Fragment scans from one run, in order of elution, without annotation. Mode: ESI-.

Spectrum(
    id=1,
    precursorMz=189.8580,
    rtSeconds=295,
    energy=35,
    msms={53.0539: 84, 61.9879: 376, 95.9766: 85, 101.9519: 100, 104.9741: 87, 107.8561: 78, 133.1503: 76, 143.8649: 999, 161.8756: 210}
)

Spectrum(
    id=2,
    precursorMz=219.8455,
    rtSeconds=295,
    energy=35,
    msms={51.8478: 394, 56.3166: 347, 56.3467: 390, 69.5090: 420, 71.4667: 407, 85.1765: 337, 88.0398: 999, 89.5556: 381, 90.0943: 356, 92.6005: 360, 100.0540: 379, 103.5644: 376, 121.4023: 334, 210.6857: 334}
)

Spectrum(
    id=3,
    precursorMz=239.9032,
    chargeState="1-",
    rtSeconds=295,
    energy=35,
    msms={52.1408: 786, 56.2519: 756, 66.8671: 813, 72.9932: 857, 94.1936: 970, 104.1412: 848, 155.6927: 868, 163.7102: 842, 197.3338: 982, 236.8999: 999}
)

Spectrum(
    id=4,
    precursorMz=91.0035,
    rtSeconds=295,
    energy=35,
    msms={58.1002: 956, 68.2051: 999}
)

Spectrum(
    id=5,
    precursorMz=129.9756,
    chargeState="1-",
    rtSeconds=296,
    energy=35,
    msms={61.9881: 999}
)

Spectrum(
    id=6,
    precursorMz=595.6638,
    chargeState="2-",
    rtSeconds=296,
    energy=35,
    msms={78.9588: 401, 96.9691: 69, 111.0195: 80, 158.9252: 233, 173.5542: 86, 272.9572: 94, 305.0182: 68, 323.0290: 101, 384.9846: 102, 402.9942: 229, 442.1939: 97, 595.6635: 999, 603.2628: 93, 788.3299: 87}
)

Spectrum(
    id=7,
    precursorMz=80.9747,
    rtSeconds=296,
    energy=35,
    msms={53.9851: 953, 70.1014: 999}
)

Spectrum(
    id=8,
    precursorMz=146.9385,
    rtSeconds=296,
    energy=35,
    msms={61.9881: 999}
)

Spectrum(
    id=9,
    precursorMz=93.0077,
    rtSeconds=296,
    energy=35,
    msms={51.2656: 922, 53.8844: 964, 56.2693: 891, 66.9621: 994, 68.4774: 999, 80.0527: 945, 84.5899: 998, 88.4846: 942}
)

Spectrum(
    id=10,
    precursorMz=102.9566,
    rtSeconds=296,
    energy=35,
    msms={67.0524: 999, 85.0211: 883, 89.0078: 940, 98.8763: 967}
)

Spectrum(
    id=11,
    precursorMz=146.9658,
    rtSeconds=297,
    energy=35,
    msms={61.9881: 999}
)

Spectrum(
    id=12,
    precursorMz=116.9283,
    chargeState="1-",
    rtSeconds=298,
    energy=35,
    msms={56.0797: 39, 59.0136: 34, 73.0291: 129, 99.0279: 35, 99.9255: 999, 116.9283: 586}
)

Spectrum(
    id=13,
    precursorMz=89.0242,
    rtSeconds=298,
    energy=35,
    msms={52.9423: 168, 59.0136: 178, 61.8984: 150, 81.0351: 183, 89.0242: 999}
)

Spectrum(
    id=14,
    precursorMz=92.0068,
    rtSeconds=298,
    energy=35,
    msms={50.0962: 844, 57.3804: 894, 64.6802: 801, 64.9991: 857, 75.8992: 999, 76.9771: 935}
)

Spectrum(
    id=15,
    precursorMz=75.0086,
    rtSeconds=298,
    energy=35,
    msms={54.0499: 117, 55.1812: 111, 67.1097: 127, 75.0085: 999}
)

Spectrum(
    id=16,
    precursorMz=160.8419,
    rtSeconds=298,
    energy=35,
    msms={82.9699: 132, 104.9860: 216, 132.9809: 170, 160.8418: 999}
)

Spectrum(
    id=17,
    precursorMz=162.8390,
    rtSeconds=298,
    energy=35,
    msms={61.2458: 166, 70.1241: 149, 71.2714: 150, 75.3241: 132, 76.5003: 186, 78.6770: 147, 90.4091: 148, 91.5211: 154, 96.3053: 150, 118.9921: 186, 132.8304: 161, 162.8386: 999}
)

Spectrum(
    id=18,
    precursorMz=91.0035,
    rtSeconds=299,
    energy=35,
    msms={52.8337: 904, 58.0162: 999}
)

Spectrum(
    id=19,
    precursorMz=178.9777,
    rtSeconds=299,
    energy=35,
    msms={53.5167: 130, 55.7261: 137, 66.5940: 150, 90.9979: 881, 97.6130: 139, 102.4084: 146, 125.5412: 165, 134.9878: 999, 173.5548: 371}
)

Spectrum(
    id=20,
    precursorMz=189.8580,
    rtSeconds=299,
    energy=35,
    msms={61.9881: 543, 67.9965: 96, 101.9517: 119, 102.0518: 83, 103.9985: 93, 112.0398: 94, 134.0756: 79, 139.9581: 83, 143.8649: 999, 161.8755: 317, 175.8366: 80, 181.9915: 78}
)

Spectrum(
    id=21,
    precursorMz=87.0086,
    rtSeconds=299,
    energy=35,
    msms={52.7626: 783, 53.0580: 999, 53.4407: 763, 53.7892: 736, 62.0089: 867, 64.0310: 940, 74.2106: 796}
)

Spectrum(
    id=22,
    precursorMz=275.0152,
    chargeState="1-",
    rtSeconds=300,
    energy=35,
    msms={64.0621: 164, 101.9406: 184, 163.0376: 999, 163.9284: 244, 184.8769: 232, 185.8842: 474, 199.8519: 177, 207.0272: 463, 229.8725: 175, 247.9100: 194}
)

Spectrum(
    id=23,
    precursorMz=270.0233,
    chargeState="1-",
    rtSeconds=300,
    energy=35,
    msms={53.3311: 556, 96.7733: 475, 109.1899: 477, 119.7804: 459, 137.6032: 448, 165.1770: 458, 173.5555: 999, 212.0786: 599, 223.8392: 864}
)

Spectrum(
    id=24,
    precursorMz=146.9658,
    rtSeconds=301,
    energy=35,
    msms={61.9881: 999}
)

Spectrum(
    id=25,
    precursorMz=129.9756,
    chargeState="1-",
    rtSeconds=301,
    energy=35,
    msms={61.9881: 999}
)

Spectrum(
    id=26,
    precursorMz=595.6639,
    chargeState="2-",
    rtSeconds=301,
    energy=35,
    msms={78.9588: 370, 96.9691: 90, 111.0195: 91, 158.9250: 185, 173.5548: 113, 272.9567: 130, 305.0178: 53, 323.0290: 80, 384.9845: 92, 402.9954: 260, 442.1952: 92, 595.6634: 999, 603.2643: 107, 788.3356: 61}
)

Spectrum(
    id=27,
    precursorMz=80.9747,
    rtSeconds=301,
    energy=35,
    msms={52.3228: 813, 62.1020: 890, 62.3284: 896, 70.0587: 999, 75.8776: 914}
)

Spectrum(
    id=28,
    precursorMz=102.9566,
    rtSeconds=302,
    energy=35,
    msms={52.9871: 999, 53.8746: 856, 54.7639: 877, 55.8230: 839, 62.5042: 929, 71.5056: 947, 81.2289: 941}
)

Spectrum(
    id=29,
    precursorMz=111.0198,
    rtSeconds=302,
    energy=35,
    msms={52.4645: 559, 63.4985: 524, 65.6498: 555, 70.3944: 661, 75.9737: 614, 78.1309: 551, 85.5532: 616, 91.7641: 539, 99.1669: 632, 111.0196: 999}
)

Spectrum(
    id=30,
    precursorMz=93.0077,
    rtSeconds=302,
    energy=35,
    msms={56.3505: 763, 58.1297: 833, 72.0094: 768, 74.1278: 854, 74.3539: 999, 76.7293: 827}
)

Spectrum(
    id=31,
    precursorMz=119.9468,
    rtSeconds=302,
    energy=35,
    msms={61.9881: 999, 63.1216: 75, 70.2949: 61, 71.0716: 61, 71.1878: 70, 72.3864: 68, 76.6403: 69, 76.9647: 59, 77.6648: 73, 80.7930: 60, 97.3270: 68, 107.2335: 72}
)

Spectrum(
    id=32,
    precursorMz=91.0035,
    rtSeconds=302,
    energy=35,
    msms={52.6238: 801, 54.1741: 879, 63.1073: 803, 64.5445: 784, 72.8854: 780, 74.9295: 999, 78.1401: 857}
)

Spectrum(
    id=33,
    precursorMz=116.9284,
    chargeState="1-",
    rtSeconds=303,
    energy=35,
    msms={52.9523: 53, 73.0293: 186, 99.9255: 999, 116.9283: 684}
)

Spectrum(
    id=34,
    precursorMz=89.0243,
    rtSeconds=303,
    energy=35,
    msms={51.1877: 157, 52.9251: 148, 59.2887: 160, 61.4396: 153, 62.2492: 148, 89.0242: 999}
)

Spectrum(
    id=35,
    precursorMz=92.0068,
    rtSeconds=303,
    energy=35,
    msms={56.8467: 850, 63.6160: 852, 83.9561: 863, 88.2913: 999}
)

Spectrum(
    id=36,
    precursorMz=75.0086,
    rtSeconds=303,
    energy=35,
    msms={52.5289: 124, 59.5288: 120, 68.1454: 124, 69.1732: 154, 75.0085: 999}
)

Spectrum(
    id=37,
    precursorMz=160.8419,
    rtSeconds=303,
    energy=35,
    msms={59.0134: 192, 104.9859: 314, 130.0397: 183, 160.8420: 999}
)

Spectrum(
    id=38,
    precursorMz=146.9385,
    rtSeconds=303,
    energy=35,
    msms={61.9881: 999}
)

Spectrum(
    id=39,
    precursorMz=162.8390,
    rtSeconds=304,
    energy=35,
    msms={55.0604: 305, 61.9879: 358, 118.9921: 460, 162.8389: 999}
)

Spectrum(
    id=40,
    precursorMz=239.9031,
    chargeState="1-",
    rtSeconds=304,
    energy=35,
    msms={51.8908: 750, 54.6646: 728, 56.1432: 737, 60.0283: 877, 63.6966: 771, 65.1844: 999, 73.7503: 828, 104.6862: 808, 110.2024: 842, 136.5848: 941, 178.0082: 960, 198.3111: 829, 236.3282: 897}
)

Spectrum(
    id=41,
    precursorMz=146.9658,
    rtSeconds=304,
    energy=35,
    msms={61.9881: 999}
)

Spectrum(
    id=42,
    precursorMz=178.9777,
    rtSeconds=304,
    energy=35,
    msms={73.0054: 122, 90.9978: 999, 132.8465: 138, 134.9876: 995}
)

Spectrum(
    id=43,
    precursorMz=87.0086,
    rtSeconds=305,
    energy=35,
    msms={58.6524: 801, 59.2013: 999, 63.6358: 895, 63.9323: 842, 67.6832: 967, 70.0023: 895, 77.3334: 795, 80.6882: 879, 85.3812: 860}
)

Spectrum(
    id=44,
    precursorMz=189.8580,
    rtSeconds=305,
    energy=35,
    msms={58.9234: 108, 61.9879: 524, 73.0363: 122, 93.0701: 117, 101.9515: 237, 112.0403: 118, 143.8649: 999, 161.8753: 363, 186.1911: 118}
)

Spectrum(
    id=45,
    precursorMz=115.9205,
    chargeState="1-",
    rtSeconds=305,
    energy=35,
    msms={50.0497: 383, 51.8555: 389, 52.5739: 352, 62.7123: 359, 83.3864: 382, 85.5235: 362, 90.3617: 466, 99.9254: 999}
)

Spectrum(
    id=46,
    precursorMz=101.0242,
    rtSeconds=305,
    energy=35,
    msms={56.0481: 999, 62.2343: 917, 67.1149: 944, 78.1330: 921, 80.8677: 991, 91.6435: 960}
)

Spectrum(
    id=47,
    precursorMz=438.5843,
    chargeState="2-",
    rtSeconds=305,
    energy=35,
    msms={78.9588: 999, 99.9470: 232, 102.6089: 200, 124.6640: 205, 128.0349: 276, 158.9248: 237, 173.5436: 515, 177.9559: 201, 309.9041: 232, 384.9854: 254, 402.9955: 505, 406.8989: 210, 438.5841: 487, 473.1311: 216}
)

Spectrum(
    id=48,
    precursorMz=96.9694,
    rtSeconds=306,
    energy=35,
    msms={50.8057: 58, 52.1764: 58, 60.6659: 62, 61.3247: 66, 62.4416: 57, 78.9588: 999, 79.9571: 415}
)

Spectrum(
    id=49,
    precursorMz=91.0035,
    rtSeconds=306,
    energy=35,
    msms={53.4038: 776, 54.0194: 933, 57.6999: 820, 62.3940: 836, 75.1753: 999, 76.3369: 889}
)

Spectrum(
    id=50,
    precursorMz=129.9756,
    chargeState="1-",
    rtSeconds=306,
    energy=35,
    msms={61.9881: 999}
)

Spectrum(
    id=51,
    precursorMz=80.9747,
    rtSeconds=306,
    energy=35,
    msms={51.1768: 731, 52.6410: 742, 52.7684: 735, 55.4822: 833, 57.0140: 729, 58.9655: 999}
)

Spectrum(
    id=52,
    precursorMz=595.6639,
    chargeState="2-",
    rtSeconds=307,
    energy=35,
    msms={78.9588: 374, 96.9692: 90, 111.0198: 81, 158.9250: 193, 272.9578: 81, 323.0293: 69, 324.0949: 120, 384.9828: 84, 392.0830: 104, 402.9955: 252, 442.1940: 89, 595.6635: 999, 603.2631: 70, 788.3311: 86}
)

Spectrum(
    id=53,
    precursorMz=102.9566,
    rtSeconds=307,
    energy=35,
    msms={50.9326: 968, 56.4681: 768, 58.3436: 999, 65.7065: 996, 68.8159: 942, 77.4347: 913, 84.3605: 916, 85.3607: 918, 87.7051: 895}
)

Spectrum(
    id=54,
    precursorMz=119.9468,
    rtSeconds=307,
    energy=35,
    msms={54.3493: 69, 60.5350: 83, 61.1102: 81, 61.9881: 999, 68.5897: 71, 69.2574: 67, 70.2699: 77, 70.6384: 79, 76.4847: 67, 81.7136: 69, 83.1898: 68, 89.8037: 85, 90.8422: 70, 109.9388: 68}
)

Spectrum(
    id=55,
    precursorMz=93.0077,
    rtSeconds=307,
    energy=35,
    msms={59.3067: 907, 60.9465: 890, 63.8357: 859, 71.6871: 921, 75.1412: 904, 84.0948: 999, 90.4267: 865}
)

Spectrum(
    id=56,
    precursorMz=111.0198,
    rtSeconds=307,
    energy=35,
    msms={51.8827: 695, 51.8956: 732, 53.8646: 764, 56.3014: 999, 56.3214: 688, 56.4781: 672, 61.2150: 706, 69.3243: 658, 69.7407: 697, 70.8262: 651, 75.7726: 655, 76.1443: 677, 108.0788: 659}
)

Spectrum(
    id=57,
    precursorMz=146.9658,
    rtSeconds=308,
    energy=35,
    msms={61.9881: 999}
)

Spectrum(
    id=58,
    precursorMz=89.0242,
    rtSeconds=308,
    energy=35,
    msms={55.9443: 116, 56.3028: 106, 58.3563: 122, 70.7063: 117, 75.8163: 105, 85.3650: 100, 85.7169: 111, 85.8356: 112, 87.1655: 119, 89.0242: 999}
)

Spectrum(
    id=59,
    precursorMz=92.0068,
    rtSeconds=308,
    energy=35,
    msms={59.2311: 934, 63.8489: 892, 88.9725: 999, 90.2386: 877}
)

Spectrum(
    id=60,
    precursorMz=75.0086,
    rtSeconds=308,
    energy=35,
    msms={54.7252: 156, 55.3628: 159, 56.8618: 151, 58.3326: 159, 65.6667: 180, 75.0085: 999}
)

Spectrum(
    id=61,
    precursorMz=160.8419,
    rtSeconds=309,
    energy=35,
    msms={103.9891: 241, 104.9856: 320, 106.9503: 274, 132.9810: 318, 149.9699: 261, 160.8416: 999}
)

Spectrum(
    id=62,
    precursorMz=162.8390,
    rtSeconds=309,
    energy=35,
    msms={61.9880: 400, 64.9816: 310, 72.0331: 270, 115.9188: 273, 118.9385: 279, 118.9920: 524, 123.0532: 279, 141.1107: 264, 162.8387: 999}
)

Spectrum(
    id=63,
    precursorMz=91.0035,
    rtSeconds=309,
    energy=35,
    msms={50.0303: 848, 51.3134: 999, 56.8315: 772, 60.6811: 835, 67.1164: 881, 67.8222: 852, 81.8497: 800, 88.4198: 954}
)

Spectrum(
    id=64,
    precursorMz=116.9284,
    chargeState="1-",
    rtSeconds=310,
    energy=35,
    msms={64.0292: 46, 73.0291: 192, 99.9255: 999, 116.9283: 850}
)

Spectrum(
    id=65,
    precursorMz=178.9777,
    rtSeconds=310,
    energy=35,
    msms={52.0873: 127, 52.7851: 146, 55.8368: 137, 69.3999: 144, 69.4591: 134, 82.6319: 137, 84.2647: 143, 87.9671: 132, 90.1975: 133, 90.9980: 874, 98.5851: 130, 134.9877: 999, 140.6519: 134, 173.5547: 428}
)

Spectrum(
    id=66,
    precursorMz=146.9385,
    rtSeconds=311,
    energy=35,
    msms={61.9881: 999}
)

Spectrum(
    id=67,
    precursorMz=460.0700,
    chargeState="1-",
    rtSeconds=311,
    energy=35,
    msms={51.9264: 303, 54.0856: 295, 92.9400: 313, 109.0765: 294, 129.8426: 314, 150.0417: 930, 161.0103: 288, 192.0522: 602, 249.1694: 304, 270.7792: 349, 324.0950: 999, 352.1914: 449}
)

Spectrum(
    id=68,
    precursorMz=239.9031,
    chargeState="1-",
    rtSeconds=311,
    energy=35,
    msms={62.9596: 581, 94.0825: 706, 111.8484: 632, 116.0282: 565, 149.9812: 999, 149.9879: 713, 150.0018: 698}
)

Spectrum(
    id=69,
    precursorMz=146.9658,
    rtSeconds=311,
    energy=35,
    msms={61.9881: 999}
)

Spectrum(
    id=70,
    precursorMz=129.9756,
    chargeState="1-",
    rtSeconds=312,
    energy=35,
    msms={61.9881: 999}
)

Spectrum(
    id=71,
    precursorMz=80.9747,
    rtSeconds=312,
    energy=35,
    msms={52.7000: 999, 53.1615: 885, 61.5530: 975, 76.6321: 998}
)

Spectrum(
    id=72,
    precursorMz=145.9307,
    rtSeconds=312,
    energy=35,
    msms={54.8941: 257, 54.9154: 278, 56.0815: 272, 61.9880: 999, 97.9413: 285}
)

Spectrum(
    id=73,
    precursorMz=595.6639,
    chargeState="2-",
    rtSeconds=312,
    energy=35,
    msms={55.0947: 71, 78.9588: 421, 96.9692: 86, 111.0197: 64, 158.9253: 254, 232.4194: 64, 272.9560: 61, 323.0280: 86, 384.9850: 64, 402.9945: 256, 442.1959: 67, 595.6633: 999, 603.2659: 90, 788.3345: 92}
)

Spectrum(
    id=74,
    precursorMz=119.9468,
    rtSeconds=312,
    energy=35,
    msms={61.0235: 69, 61.9881: 999, 67.0652: 91, 106.8627: 86}
)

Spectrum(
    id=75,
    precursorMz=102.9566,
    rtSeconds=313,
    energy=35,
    msms={50.7946: 999, 64.0482: 884, 71.2514: 948, 72.4013: 930, 80.2447: 919, 92.0720: 853, 94.0260: 935}
)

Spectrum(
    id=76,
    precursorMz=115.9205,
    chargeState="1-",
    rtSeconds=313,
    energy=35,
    msms={63.1483: 589, 67.2095: 640, 78.6161: 605, 82.0859: 653, 83.7850: 662, 90.8182: 800, 95.3368: 691, 99.9253: 999}
)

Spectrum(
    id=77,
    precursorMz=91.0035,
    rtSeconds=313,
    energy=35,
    msms={57.6449: 846, 58.6194: 828, 66.4445: 769, 70.1702: 999, 72.4833: 786, 74.3412: 758}
)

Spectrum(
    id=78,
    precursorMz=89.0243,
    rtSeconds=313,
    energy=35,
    msms={59.4563: 156, 67.1155: 128, 68.2435: 141, 68.4135: 157, 69.7947: 123, 78.1154: 126, 81.1709: 132, 89.0241: 999}
)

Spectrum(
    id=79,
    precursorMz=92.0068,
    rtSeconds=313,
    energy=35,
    msms={50.2988: 999, 62.2609: 961, 75.3842: 939}
)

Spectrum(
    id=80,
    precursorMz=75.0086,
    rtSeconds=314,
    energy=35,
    msms={55.2433: 159, 55.6718: 172, 75.0084: 999}
)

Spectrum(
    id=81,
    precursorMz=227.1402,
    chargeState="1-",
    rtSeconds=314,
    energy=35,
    msms={61.9879: 329, 64.0297: 204, 92.9954: 603, 102.9885: 373, 130.9832: 999, 142.9923: 498, 158.9782: 595, 162.9987: 329, 227.1397: 338}
)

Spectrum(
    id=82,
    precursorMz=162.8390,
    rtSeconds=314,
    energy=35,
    msms={61.9881: 632, 64.0729: 316, 81.1050: 276, 88.1133: 293, 118.9923: 397, 162.8386: 999}
)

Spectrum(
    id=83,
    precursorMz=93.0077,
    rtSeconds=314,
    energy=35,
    msms={57.3829: 752, 58.8656: 999, 65.1384: 779, 65.9600: 694, 75.2550: 778, 75.5752: 718, 75.9109: 712, 77.0807: 850}
)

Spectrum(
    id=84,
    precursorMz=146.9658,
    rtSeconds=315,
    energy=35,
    msms={61.9881: 999}
)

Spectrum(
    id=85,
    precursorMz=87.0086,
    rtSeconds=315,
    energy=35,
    msms={60.8892: 913, 69.6162: 999}
)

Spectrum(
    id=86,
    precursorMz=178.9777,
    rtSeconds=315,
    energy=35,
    msms={61.0939: 138, 79.9750: 116, 90.9978: 889, 111.1388: 117, 134.9877: 999, 178.9779: 149}
)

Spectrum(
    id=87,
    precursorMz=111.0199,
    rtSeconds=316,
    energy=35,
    msms={60.1967: 453, 73.6152: 489, 93.0766: 504, 111.0193: 999}
)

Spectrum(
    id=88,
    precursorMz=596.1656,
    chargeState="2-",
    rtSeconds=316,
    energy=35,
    msms={78.9589: 446, 96.9693: 97, 158.9250: 332, 272.9569: 235, 323.0294: 106, 384.9846: 154, 402.9955: 263, 484.4890: 98, 531.0256: 103, 587.1579: 139, 596.1658: 999, 603.2604: 103, 775.4972: 97, 788.3307: 142}
)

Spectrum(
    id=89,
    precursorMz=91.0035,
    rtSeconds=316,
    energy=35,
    msms={57.9627: 964, 61.3822: 985, 74.4656: 999, 75.4298: 958, 77.5507: 950}
)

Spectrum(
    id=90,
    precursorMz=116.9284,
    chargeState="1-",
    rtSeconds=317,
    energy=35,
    msms={58.0082: 43, 73.0293: 226, 99.9255: 999, 116.9282: 729}
)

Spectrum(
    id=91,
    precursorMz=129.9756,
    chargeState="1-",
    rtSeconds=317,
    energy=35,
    msms={61.9881: 999}
)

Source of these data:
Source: Vibrio cholerae
Mass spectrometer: Thermo Fusion Orbitrap
Study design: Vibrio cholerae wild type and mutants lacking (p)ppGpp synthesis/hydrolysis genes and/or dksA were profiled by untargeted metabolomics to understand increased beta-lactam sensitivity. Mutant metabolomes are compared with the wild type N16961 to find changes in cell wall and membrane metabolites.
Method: rp neg
Strain: N16961 background
Material: bacterial cells
Dataset: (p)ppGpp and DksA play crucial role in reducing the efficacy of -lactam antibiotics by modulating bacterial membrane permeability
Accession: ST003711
